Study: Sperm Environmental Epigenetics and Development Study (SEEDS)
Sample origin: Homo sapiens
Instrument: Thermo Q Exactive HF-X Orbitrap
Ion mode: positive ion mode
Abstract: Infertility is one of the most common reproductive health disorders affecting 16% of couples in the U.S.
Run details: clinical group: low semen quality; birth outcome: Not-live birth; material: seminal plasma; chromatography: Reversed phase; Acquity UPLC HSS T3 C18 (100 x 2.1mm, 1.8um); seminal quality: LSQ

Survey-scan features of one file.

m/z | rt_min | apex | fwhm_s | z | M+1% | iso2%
201.1273 | 9.77 | 2.8e6 | 5 | - | - | -
98.3043 | 9.77 | 2.6e6 | 4 | - | - | -
185.0961 | 9.77 | 2.4e6 | 5 | - | - | -
233.1535 | 9.77 | 2.3e6 | 4 | - | - | -
155.0856 | 9.77 | 2.2e6 | 5 | - | - | -
185.1325 | 9.77 | 2.2e6 | 5 | - | - | -
143.0856 | 9.77 | 2.1e6 | 4 | - | - | -
159.1169 | 9.77 | 2.1e6 | 7 | - | - | -
169.1012 | 9.77 | 2.0e6 | 5 | - | - | -
199.1117 | 9.77 | 2.0e6 | 5 | - | - | -
119.0856 | 9.77 | 1.8e6 | 7 | - | - | -
128.0621 | 9.77 | 1.7e6 | 5 | - | - | -
271.1691 | 9.77 | 1.7e6 | 7 | - | - | -
462.2849 | 9.77 | 1.7e6 | 7 | - | - | -
141.0699 | 9.77 | 1.6e6 | 4 | - | - | -
133.1012 | 9.77 | 1.6e6 | 5 | - | - | -
115.0543 | 9.77 | 1.6e6 | 8 | - | - | -
351.2163 | 9.79 | 3.4e7 | 5 | 1 | 20 | -
488.2982 | 9.79 | 2.6e7 | 5 | 1 | 28 | -
333.2057 | 9.79 | 2.4e7 | 7 | 1 | 22 | -
315.1953 | 9.79 | 2.2e7 | 10 | - | - | -
443.2373 | 9.79 | 1.1e7 | 7 | 2 | 43 | -
297.1847 | 9.79 | 1.0e7 | 7 | 1 | 22 | -
454.2284 | 9.79 | 4.2e6 | 7 | 2 | 44 | -
261.1848 | 9.79 | 3.4e6 | 7 | - | - | -
116.5770 | 9.79 | 2.4e6 | 10 | - | - | -
257.1534 | 9.79 | 1.9e6 | 5 | - | - | -
378.2636 | 9.79 | 1.7e6 | 5 | - | - | -
279.1742 | 9.79 | 1.6e6 | 5 | - | - | -
486.2826 | 9.81 | 1.2e7 | 4 | 1 | 24 | -
129.0303 | 9.83 | 4.0e6 | 23 | - | - | -
139.0546 | 9.83 | 2.0e6 | 159 | - | - | -
358.2585 | 9.85 | 2.4e6 | 7 | - | - | -
127.0346 | 9.88 | 5.5e6 | 23 | - | - | -
498.3424 | 9.88 | 4.0e6 | 10 | - | - | -
374.2016 | 9.90 | 3.6e6 | 10 | - | - | -
516.2958 | 9.90 | 1.8e6 | 4 | - | - | -
486.2823 | 9.93 | 2.3e7 | 5 | 1 | 26 | -
406.1434 | 9.93 | 9.6e6 | 8 | - | - | -
105.0698 | 9.93 | 7.9e6 | 4 | - | - | -
